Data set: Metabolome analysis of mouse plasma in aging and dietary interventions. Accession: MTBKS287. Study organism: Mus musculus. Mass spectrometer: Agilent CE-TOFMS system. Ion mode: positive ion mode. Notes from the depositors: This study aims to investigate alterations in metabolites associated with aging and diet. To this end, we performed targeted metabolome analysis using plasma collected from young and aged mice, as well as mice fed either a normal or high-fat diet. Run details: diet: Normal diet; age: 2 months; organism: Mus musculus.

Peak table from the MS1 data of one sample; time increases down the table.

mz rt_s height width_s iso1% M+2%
165.059 343 4.1e3 8 - -
67.275 343 3.0e3 5 - -
55.037 345 1.1e4 109 - -
151.095 345 4.2e3 9 - -
66.945 345 3.3e3 6 - -
66.620 346 4.6e3 4 - -
66.738 346 4.0e3 7 - -
65.939 346 9.7e3 5 - -
425.219 346 6.6e3 7 - -
107.069 346 3.8e3 5 - -
66.606 348 4.5e3 6 - -
107.072 349 3.8e3 49 - -
66.028 350 9.2e3 5 - -
65.939 352 9.6e3 4 - -
153.031 352 6.5e3 36 - -
151.095 352 3.6e3 5 - -
457.353 352 2.9e3 55 - -
165.063 353 4.3e3 13 - -
66.921 353 3.4e3 7 - -
297.239 353 2.8e3 15 - -
135.027 353 2.6e3 22 - -
66.024 354 9.0e3 5 - -
97.202 354 2.7e3 7 - -
68.020 354 4.0e3 11 - -
162.995 354 3.2e3 11 - -
68.075 360 2.8e3 7 - -
73.064 360 6.2e3 137 - -
165.063 362 4.6e3 18 - -
65.883 362 1.1e4 5 - -
64.019 362 3.3e3 14 - -
66.019 364 9.2e3 11 - -
162.995 364 3.7e3 8 - -
66.160 365 1.3e4 9 - -
67.181 365 3.2e3 5 - -
164.984 366 2.7e3 19 - -
66.889 366 3.6e3 5 - -
68.077 367 2.8e3 17 - -
134.997 370 4.7e3 279 - -
151.095 370 4.3e3 13 - -
64.016 371 3.3e3 12 - -
116.986 372 4.6e3 9 - -
162.991 372 3.6e3 11 - -
93.053 372 3.0e3 7 - -
66.230 373 8.2e3 5 - -
151.089 373 4.0e3 8 - -
66.794 373 3.7e3 7 - -
65.921 375 1.0e4 9 - -
67.021 375 3.3e3 4 - -
297.239 375 2.6e3 11 - -
425.213 376 6.7e3 15 - -
66.775 376 3.8e3 9 - -
135.023 376 2.9e3 7 - -
206.890 379 1.3e4 3 - -
56.974 379 1.1e4 5 - -
290.852 379 1.0e4 3 - -
441.189 379 1.0e4 9 - -
106.949 379 9.8e3 5 - -
327.229 379 8.4e3 7 22 -
79.990 379 7.2e3 5 - -
371.255 379 7.2e3 7 - -
415.283 379 6.5e3 7 - -
70.990 379 6.5e3 6 - -
101.001 379 6.4e3 6 - -
138.032 379 6.3e3 7 - -
341.246 379 5.6e3 6 - -
326.209 379 4.4e3 5 - -
283.205 379 4.1e3 7 - -
429.306 379 3.7e3 8 28 -
269.191 379 3.6e3 5 - -
313.217 379 3.6e3 7 - -
503.338 379 3.3e3 7 - -
547.358 379 2.8e3 8 32 -
445.292 379 2.6e3 7 - -
473.330 379 2.6e3 8 - -
659.993 380 1.1e4 3 - -
124.923 380 5.8e3 4 - -
459.313 380 4.7e3 6 - -
357.239 380 3.6e3 5 - -
132.992 380 3.4e3 7 - -
385.279 380 4.8e3 11 - -
67.209 380 2.9e3 3 - -
659.984 381 1.2e4 9 - -
107.073 385 3.3e3 9 - -
66.160 386 1.3e4 11 - -
64.021 386 3.0e3 9 - -
66.305 387 7.3e3 5 - -
151.089 387 4.1e3 3 - -
93.053 387 3.2e3 16 - -
51.105 388 2.6e3 25 - -
205.196 388 7.9e3 95 - -
288.254 388 6.4e3 96 31 -
66.898 388 3.4e3 4 - -
197.229 388 2.7e3 10 - -
66.230 390 8.8e3 10 - -
162.996 390 2.8e3 7 - -
425.220 390 5.9e3 6 - -
68.022 391 4.2e3 15 - -
66.024 392 9.0e3 15 - -
66.837 392 3.5e3 6 - -
68.998 392 5.5e3 99 - -
151.095 392 3.8e3 7 - -
66.423 393 5.9e3 4 - -
116.986 393 4.1e3 13 - -
66.917 393 3.4e3 7 - -
117.009 393 2.7e3 13 - -
66.577 394 4.9e3 5 - -
66.983 394 3.3e3 6 - -
107.069 396 3.7e3 4 - -
66.531 399 5.1e3 5 - -
66.945 399 3.2e3 5 - -
425.220 400 6.7e3 13 - -
75.080 400 5.9e3 210 - -
151.089 400 4.1e3 11 - -
83.149 400 3.1e3 51 - -
67.385 400 2.6e3 5 - -
97.202 401 2.6e3 8 - -
165.059 402 4.0e3 5 - -
66.625 406 4.7e3 13 - -
66.230 406 8.4e3 11 - -
489.318 406 4.5e3 4 33 -
70.065 407 1.0e4 5 - -
67.200 408 3.1e3 6 - -
419.383 408 2.7e3 5 - -
67.181 409 3.4e3 9 - -
162.991 409 3.3e3 21 - -
66.785 410 3.7e3 7 - -
107.073 411 3.6e3 7 15 -
66.024 412 8.8e3 4 - -
153.031 412 6.4e3 25 - -
116.997 412 3.7e3 6 - -
183.211 412 2.8e3 95 - -
67.271 413 3.0e3 5 - -
93.052 414 3.4e3 23 - -
66.249 414 8.0e3 7 - -
66.568 415 4.9e3 6 - -
162.995 415 3.3e3 7 - -
135.027 415 2.6e3 4 - -
457.353 416 2.7e3 29 - -
117.010 416 2.6e3 12 - -
377.323 416 3.0e3 7 - -
165.063 417 4.5e3 27 - -
66.841 417 3.6e3 6 - -
66.277 421 7.3e3 5 - -
66.992 422 3.3e3 5 - -
68.020 423 4.4e3 6 - -
64.984 423 2.9e3 6 - -
66.926 424 3.4e3 3 - -
66.230 426 8.6e3 11 - -
67.026 427 3.5e3 11 - -
87.088 429 7.5e3 13 - -
116.996 429 4.7e3 7 - -
66.254 430 7.6e3 4 - -
116.986 430 3.9e3 6 - -
65.921 431 1.0e4 5 - -
67.257 431 2.8e3 7 - -
151.089 432 4.1e3 24 - -
66.517 434 5.3e3 7 - -
182.038 434 2.7e3 7 - -
153.035 434 6.1e3 8 - -
93.053 434 3.3e3 3 - -
64.018 435 3.3e3 63 - -
165.059 436 4.3e3 9 - -
162.991 436 4.0e3 21 - -
67.280 436 2.8e3 7 - -
97.171 438 6.2e3 93 - -
55.037 438 1.1e4 22 - -
66.757 438 3.9e3 10 - -
66.371 439 6.2e3 7 - -
151.089 439 4.3e3 11 - -
66.230 440 8.4e3 11 - -
83.149 440 2.7e3 3 - -
165.063 440 4.5e3 15 - -
116.986 441 4.8e3 36 - -
117.009 441 3.1e3 7 - -
93.049 442 3.4e3 11 - -
164.984 442 2.9e3 9 - -
297.239 442 2.6e3 5 - -
68.068 442 2.7e3 7 - -
162.995 444 2.8e3 5 - -
97.203 444 2.6e3 8 - -
65.982 445 9.3e3 11 - -
68.017 445 4.0e3 26 - -
297.245 448 2.7e3 12 - -
117.010 450 2.8e3 9 - -
151.095 450 3.6e3 6 - -
182.033 450 3.1e3 19 - -
66.295 452 7.5e3 7 - -
153.031 452 6.7e3 60 - -
165.014 452 2.6e3 11 - -
162.995 453 3.4e3 5 - -
151.089 454 3.9e3 7 - -
97.171 454 8.5e3 29 - -
93.053 454 3.0e3 9 - -
83.149 454 3.0e3 27 - -
66.644 455 4.6e3 4 - -
152.130 455 3.2e3 93 - -
622.029 456 1.2e4 96 - -
297.239 456 2.7e3 11 - -
65.921 457 1.0e4 4 - -
197.224 457 2.6e3 6 - -
66.399 458 5.9e3 5 - -
425.213 458 6.5e3 51 - -
66.761 459 4.0e3 5 - -
251.073 459 3.1e3 95 - -
165.063 460 4.5e3 13 21 -
66.710 460 4.1e3 3 - -
117.010 460 2.8e3 11 - -
67.332 461 2.6e3 7 - -
162.991 462 4.1e3 27 - -
385.291 462 2.8e3 48 - -
69.000 462 4.7e3 15 - -
457.346 462 2.7e3 5 - -
425.220 463 6.6e3 4 25 -
134.997 463 4.9e3 22 - -
66.160 464 1.3e4 11 - -
165.059 466 4.0e3 5 - -
151.095 467 3.8e3 5 - -
162.995 468 3.5e3 6 - -
55.037 469 1.0e4 15 - -
67.011 469 3.1e3 5 - -
65.916 470 1.0e4 5 - -
117.092 470 1.0e4 96 - -
151.089 470 3.9e3 6 - -
377.330 470 3.4e3 95 - -
66.029 471 8.7e3 4 - -
316.287 471 3.2e3 96 33 -
457.353 471 2.8e3 12 - -
66.474 472 5.4e3 8 - -
68.023 472 4.1e3 7 - -
66.870 472 3.5e3 6 - -
66.677 475 4.2e3 5 - -
93.050 475 3.5e3 19 - -
120.999 476 7.1e3 4 - -
130.966 476 5.0e3 3 - -
150.018 476 4.6e3 3 - -
68.017 476 4.1e3 5 - -
168.032 476 3.8e3 3 - -
114.013 476 3.2e3 3 - -
147.001 476 2.9e3 3 - -
108.986 479 1.1e4 17 - -
155.031 479 1.0e4 3 - -
82.027 479 1.0e4 12 - -
668.878 479 9.6e3 9 15 -
872.842 479 6.4e3 10 - -
95.048 479 6.1e3 13 - -
532.899 479 6.0e3 11 - -
208.986 479 5.2e3 3 - -
139.056 479 4.0e3 3 - -
196.963 479 4.0e3 3 - -
53.000 479 3.5e3 12 - -
567.903 479 3.5e3 7 - -
635.385 479 3.0e3 12 109 -
123.004 479 2.9e3 15 - -
188.997 479 2.6e3 5 - -
906.826 480 1.3e4 8 17 -
974.815 480 1.0e4 7 15 -
252.950 480 8.5e3 3 - -
940.817 480 8.1e3 6 - -
736.866 480 7.6e3 11 - -
804.845 480 7.1e3 11 15 -
96.042 480 4.9e3 10 - -
113.023 480 4.2e3 6 - -
115.037 480 3.8e3 28 - -
884.161 480 3.6e3 7 - -
238.974 480 3.5e3 3 - -
264.952 480 3.2e3 4 - -
907.327 480 3.1e3 6 70 -
476.902 480 3.0e3 3 - -
861.507 480 2.9e3 9 - -
601.385 480 2.7e3 9 - -
771.352 480 2.6e3 5 95 -
600.887 480 1.2e4 13 - -
224.958 480 6.8e3 5 - -
159.967 480 3.9e3 4 - -
567.392 480 2.7e3 7 - -
425.213 481 1.1e4 18 - -
429.320 482 2.8e3 163 - -
310.237 483 6.4e3 39 - -
297.239 484 6.1e3 45 - -
66.263 485 4.7e3 3 - -
385.291 485 3.6e3 63 27 -
113.019 485 2.8e3 9 - -
338.268 486 3.2e3 39 - -
125.044 486 3.1e3 8 - -
369.302 486 7.1e3 167 - -
487.359 486 4.5e3 92 - -
101.020 486 4.0e3 25 - -
443.335 487 6.4e3 2395 - -
413.324 487 5.7e3 205 - -
295.941 488 2.8e3 15 - -
644.013 488 1.1e4 38 - -
159.967 488 3.4e3 15 - -
225.074 490 3.0e3 39 - -
311.255 490 1.1e4 43 - -
540.888 490 2.8e3 27 - -
281.248 492 4.0e3 43 - -
608.876 492 3.8e3 22 - -
153.026 492 3.3e3 5 - -
68.017 492 3.5e3 5 - -
540.897 492 2.6e3 17 - -
85.027 493 1.3e4 43 - -
487.359 493 4.6e3 779 - -
531.388 494 3.2e3 31 - -
55.187 494 3.0e3 7 - -
425.213 495 1.2e4 19 - -
457.354 496 4.1e3 21 - -
325.271 497 7.4e3 42 - -
66.795 497 2.7e3 7 - -
426.220 498 3.1e3 47 - -
267.229 500 6.3e3 44 - -
64.976 500 2.7e3 12 - -
158.089 501 6.0e3 43 - -
68.017 501 3.7e3 7 - -
153.024 501 2.7e3 4 - -
355.281 502 1.0e4 203 - -
66.865 503 2.9e3 9 - -
531.393 503 2.8e3 5 - -
253.215 504 4.3e3 44 - -
68.020 505 3.8e3 3 - -
93.024 506 2.9e3 11 - -
65.977 506 7.9e3 7 - -
66.182 507 1.0e4 9 - -
122.059 507 5.7e3 208 - -
457.353 507 3.9e3 57 - -
69.054 508 8.3e3 43 - -
66.700 508 3.5e3 3 - -
66.950 508 2.8e3 5 - -
66.446 509 5.0e3 4 - -
66.719 509 3.6e3 6 - -
117.017 511 4.1e3 34 - -
87.080 513 3.8e3 29 - -
66.907 515 3.3e3 6 - -
117.011 516 4.2e3 6 - -
67.295 516 2.6e3 6 - -
66.493 516 5.1e3 5 - -
68.020 516 4.2e3 11 - -
107.069 518 3.8e3 9 - -
66.954 518 3.3e3 5 - -
151.095 520 4.2e3 9 - -
83.149 520 2.8e3 11 - -
67.323 520 2.7e3 5 - -
66.181 522 1.3e4 9 - -
134.997 522 8.4e3 7 - -
162.991 522 5.5e3 10 - -
84.962 522 3.8e3 6 - -
66.024 523 9.0e3 27 - -
66.371 523 6.5e3 5 - -
97.171 524 4.8e3 29 - -
101.009 526 1.2e4 3 14 12
203.078 526 1.2e4 3 22 17
137.032 526 9.5e3 4 - -
166.066 526 8.2e3 5 - -
66.230 526 8.0e3 11 - -
119.020 526 5.8e3 3 - -
163.044 526 5.1e3 5 - -
66.681 526 4.3e3 6 - -
66.926 526 3.4e3 7 - -
104.005 527 3.7e3 4 - -
66.160 528 1.3e4 7 - -
75.080 528 5.5e3 61 - -
66.000 530 8.8e3 7 - -
151.095 530 4.4e3 11 - -
67.030 530 3.3e3 9 - -
93.052 530 3.2e3 43 - -
117.010 530 3.0e3 10 - -
297.239 530 2.8e3 9 - -
267.234 530 2.7e3 12 - -
66.950 532 3.3e3 5 - -
107.069 532 3.5e3 8 - -
65.892 533 1.0e4 3 - -
64.975 533 2.6e3 5 - -
67.408 533 2.6e3 5 - -
116.986 534 5.4e3 11 - -
66.837 534 3.6e3 9 - -
135.027 534 2.7e3 4 - -
182.033 534 2.6e3 8 - -
67.026 538 3.3e3 10 - -
97.202 538 3.1e3 7 - -
66.024 539 9.0e3 5 - -
219.054 539 6.4e3 5 - -
65.902 540 1.1e4 4 - -
153.030 540 6.1e3 67 - -
162.990 540 5.7e3 9 - -
93.049 540 3.6e3 13 - -
83.149 540 2.9e3 22 - -
182.033 540 2.7e3 24 - -
66.230 541 8.5e3 5 - -
297.239 541 3.0e3 33 - -
66.870 542 3.6e3 6 - -
152.130 542 3.2e3 97 - -
68.080 544 2.8e3 7 - -
68.068 544 2.6e3 6 - -
66.024 545 8.8e3 5 - -
107.069 545 4.0e3 13 - -
66.794 545 3.7e3 5 - -
267.229 545 2.7e3 30 - -
116.986 548 6.8e3 19 - -
162.991 548 4.7e3 10 - -
66.029 548 8.8e3 9 - -
68.023 549 3.7e3 5 - -
